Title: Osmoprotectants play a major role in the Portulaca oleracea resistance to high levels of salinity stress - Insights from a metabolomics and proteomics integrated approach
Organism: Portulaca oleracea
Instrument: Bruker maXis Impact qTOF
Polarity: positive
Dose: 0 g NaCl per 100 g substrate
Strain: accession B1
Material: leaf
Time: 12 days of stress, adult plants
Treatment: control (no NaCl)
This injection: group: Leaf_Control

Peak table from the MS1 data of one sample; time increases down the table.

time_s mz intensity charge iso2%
1033 118.5 2.0e3 - -
1033 143.0 3.1e3 - -
1033 299.9 2.5e3 - -
1033 78.5 2.5e3 - -
1033 79.5 2.4e3 - -
1033 115.5 2.2e3 - -
1033 107.5 2.1e3 - -
1033 138.0 2.1e3 - -
1033 159.9 1.9e3 - -
1033 176.0 1.3e3 - -
1033 200.0 2.3e3 - -
1033 266.9 1.5e3 - -
1033 238.4 1.3e3 - -
1034 115.0 2.7e3 - -
1034 197.0 2.7e3 - -
1034 147.0 2.4e3 - -
1034 105.5 2.4e3 - -
1034 160.9 2.1e3 - -
1034 278.9 2.0e3 - -
1034 116.5 2.0e3 - -
1034 253.0 1.7e3 - -
1034 277.9 1.8e3 - -
1035 318.9 2.8e3 - -
1035 123.0 1.8e3 - -
1035 300.9 1.6e3 - -
1035 336.9 1.5e3 - -
1036 83.0 2.8e3 - -
1036 276.9 2.0e3 - -
1036 271.9 1.7e3 - -
1037 131.0 2.6e3 - -
1037 295.9 2.5e3 - -
1037 151.9 1.7e3 - -
1038 313.9 1.4e3 - -
1038 78.5 1.3e3 - -
1038 167.0 1.2e3 - -
1038 251.0 1.2e3 - -
1038 191.0 1.2e3 - -
1039 282.9 2.8e3 - -
1039 177.0 2.7e3 - -
1039 200.0 3.0e3 - -
1039 103.0 1.1e3 - -
1040 130.0 1.8e3 - -
1040 241.9 1.6e3 - -
1040 237.0 1.4e3 - -
1040 323.9 1.7e3 - -
1040 338.0 2.8e3 - -
1041 426.8 2.9e3 - -
1041 158.0 2.8e3 - -
1041 172.0 2.8e3 - -
1041 121.1 2.8e3 - -
1041 280.9 1.6e3 - -
1041 408.8 1.3e3 - -
1041 202.0 1.8e3 - -
1041 145.5 1.6e3 - -
1041 94.0 2.6e3 - -
1041 275.9 2.2e3 - -
1041 381.8 1.8e3 - -
1041 471.8 1.4e3 - -
1042 258.9 1.9e3 - -
1042 115.0 1.5e3 - -
1042 270.9 1.4e3 - -
1043 271.8 2.0e3 - -
1043 149.0 1.4e3 - -
1044 149.0 2.6e3 - -
1044 284.8 1.7e3 - -
1044 168.0 1.4e3 - -
1044 175.0 3.1e3 - -
1044 151.9 2.6e3 - -
1044 313.9 2.3e3 - -
1044 191.0 1.6e3 - -
1044 167.0 2.3e3 - -
1044 190.0 2.2e3 - -
1045 194.1 2.0e3 - -
1045 179.0 2.0e3 - -
1045 174.0 2.3e3 - -
1045 204.0 2.8e3 - -
1045 237.0 1.5e3 - -
1046 149.0 2.6e3 - -
1047 184.0 1.9e3 - -
1047 231.9 1.7e3 - -
1047 115.0 1.3e3 - -
1047 119.1 1.2e3 - -
1048 147.0 1.5e3 - -
1049 200.0 1.6e3 - -
1050 222.0 1.5e3 - -
1050 381.8 1.6e3 - -
1050 282.9 1.6e3 - -
1050 103.1 1.4e3 - -
1051 287.9 1.8e3 - -
1051 264.9 2.6e3 - -
1051 471.8 1.5e3 - -
1051 115.0 1.3e3 - -
1052 237.0 1.9e3 - -
1052 275.9 1.9e3 - -
1053 280.9 2.3e3 - -
1053 338.0 2.4e3 - -
1053 282.9 1.8e3 - -
1053 109.0 1.3e3 - -
1054 179.0 2.1e3 - -
1054 83.0 1.3e3 - -
